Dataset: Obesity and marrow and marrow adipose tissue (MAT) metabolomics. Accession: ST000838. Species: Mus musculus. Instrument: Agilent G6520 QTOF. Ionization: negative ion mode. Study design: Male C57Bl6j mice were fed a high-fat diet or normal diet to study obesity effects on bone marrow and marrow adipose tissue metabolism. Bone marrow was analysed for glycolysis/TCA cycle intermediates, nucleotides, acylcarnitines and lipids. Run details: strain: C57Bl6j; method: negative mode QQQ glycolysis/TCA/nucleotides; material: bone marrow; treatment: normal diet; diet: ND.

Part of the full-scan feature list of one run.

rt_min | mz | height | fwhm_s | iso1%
2.09 | 193.074 | 6.8e3 | 14 | -
2.11 | 125.036 | 5.7e3 | 30 | -
2.14 | 256.061 | 1.3e4 | 18 | -
2.14 | 258.067 | 6.7e3 | 17 | -
2.14 | 820.562 | 5.2e3 | 8 | 49
2.16 | 421.159 | 9.0e3 | 12 | 24
2.24 | 229.050 | 9.2e3 | 13 | -
2.26 | 279.044 | 1.7e5 | 12 | 11
2.26 | 277.061 | 8.8e4 | 15 | 13
2.26 | 243.064 | 3.1e4 | 14 | 12
2.26 | 263.047 | 7.7e3 | 13 | -
2.26 | 215.034 | 6.3e3 | 12 | 7
2.27 | 116.929 | 5.4e3 | 10 | -
2.29 | 111.021 | 5.1e4 | 13 | 5
2.29 | 248.974 | 1.2e4 | 13 | 4
2.32 | 530.305 | 3.3e4 | 5 | 29
2.32 | 558.332 | 1.3e4 | 5 | 32
2.32 | 241.014 | 1.2e4 | 10 | -
2.32 | 205.037 | 1.2e4 | 11 | -
2.32 | 129.021 | 9.0e3 | 8 | -
2.32 | 332.061 | 8.1e3 | 15 | -
2.32 | 516.325 | 8.0e3 | 7 | 28
2.32 | 313.103 | 6.8e3 | 17 | -
2.34 | 737.538 | 2.3e4 | 5 | -
2.34 | 816.540 | 2.2e4 | 5 | -
2.34 | 264.162 | 2.1e4 | 5 | -
2.34 | 840.536 | 1.6e4 | 3 | -
2.34 | 780.563 | 1.4e4 | 5 | 43
2.34 | 288.943 | 1.1e4 | 5 | -
2.34 | 804.566 | 1.0e4 | 3 | 38
2.34 | 286.946 | 9.1e3 | 5 | 16
2.34 | 754.557 | 8.3e3 | 6 | 48
2.36 | 722.517 | 3.9e5 | 5 | 45
2.36 | 748.532 | 2.0e5 | 5 | 43
2.36 | 746.517 | 1.8e5 | 5 | 46
2.36 | 764.527 | 1.8e5 | 5 | 43
2.36 | 750.547 | 1.8e5 | 5 | 44
2.36 | 766.542 | 1.8e5 | 5 | 44
2.36 | 762.513 | 1.6e5 | 5 | 45
2.36 | 788.528 | 1.2e5 | 4 | 49
2.36 | 738.515 | 1.1e5 | 5 | -
2.36 | 698.517 | 1.0e5 | 5 | 44
2.36 | 790.542 | 9.8e4 | 5 | 45
2.36 | 726.546 | 6.4e4 | 5 | 39
2.36 | 740.526 | 5.7e4 | 5 | 43
2.36 | 742.542 | 4.8e4 | 5 | 45
2.36 | 786.512 | 3.6e4 | 4 | 48
2.36 | 714.513 | 3.2e4 | 5 | 41
2.36 | 776.558 | 3.0e4 | 5 | 41
2.36 | 736.512 | 2.5e4 | 5 | -
2.36 | 728.558 | 2.0e4 | 6 | 36
2.36 | 720.501 | 1.9e4 | 5 | 48
2.36 | 716.526 | 1.8e4 | 5 | 39
2.36 | 760.505 | 1.7e4 | 5 | -
2.36 | 582.374 | 8.1e3 | 4 | 38
2.36 | 712.509 | 7.4e3 | 5 | 49
2.36 | 810.518 | 6.8e3 | 5 | 52
2.37 | 865.507 | 2.1e5 | 5 | 56
2.37 | 819.523 | 1.7e5 | 5 | 48
2.37 | 867.520 | 1.1e5 | 5 | 44
2.37 | 817.508 | 1.1e5 | 5 | 51
2.37 | 821.536 | 7.2e4 | 5 | 44
2.37 | 774.545 | 7.1e4 | 6 | 45
2.37 | 841.507 | 6.1e4 | 4 | 49
2.37 | 772.530 | 6.1e4 | 6 | -
2.37 | 700.530 | 5.2e4 | 5 | 40
2.37 | 843.521 | 3.8e4 | 4 | 50
2.37 | 845.536 | 2.3e4 | 3 | 46
2.37 | 839.495 | 1.3e4 | 5 | -
2.39 | 773.536 | 5.7e4 | 6 | -
2.39 | 771.522 | 5.7e4 | 6 | -
2.39 | 795.523 | 5.0e4 | 4 | 52
2.39 | 769.512 | 2.4e4 | 5 | -
2.41 | 241.084 | 1.5e4 | 9 | -
2.41 | 616.471 | 5.5e3 | 7 | 47
2.42 | 618.479 | 6.0e3 | 8 | 41
2.42 | 588.463 | 5.9e3 | 6 | 31
2.44 | 489.281 | 9.8e3 | 7 | 31
2.44 | 574.454 | 8.3e3 | 7 | 39
2.47 | 365.239 | 1.1e4 | 6 | 25
2.47 | 409.266 | 7.6e3 | 5 | -
2.47 | 604.463 | 6.3e3 | 9 | 36
2.49 | 557.340 | 9.9e3 | 7 | 34
2.49 | 473.286 | 8.9e3 | 5 | 31
2.49 | 351.223 | 5.9e3 | 6 | 18
2.51 | 421.230 | 1.3e6 | 6 | 22
2.51 | 381.234 | 2.3e5 | 6 | 21
2.51 | 425.260 | 1.1e5 | 6 | 23
2.51 | 465.309 | 9.5e4 | 6 | 32
2.51 | 747.522 | 7.3e4 | 6 | -
2.51 | 469.287 | 4.6e4 | 6 | 24
2.51 | 321.213 | 3.1e4 | 6 | 19
2.51 | 513.313 | 2.0e4 | 7 | 29
2.51 | 745.507 | 1.5e4 | 7 | -
2.52 | 337.208 | 4.2e5 | 6 | 17
2.52 | 464.317 | 4.7e4 | 9 | -
2.52 | 307.197 | 1.4e4 | 7 | 20
2.54 | 528.311 | 8.5e3 | 8 | 48
2.56 | 293.182 | 8.6e5 | 6 | 15
2.56 | 480.312 | 1.1e5 | 8 | 26
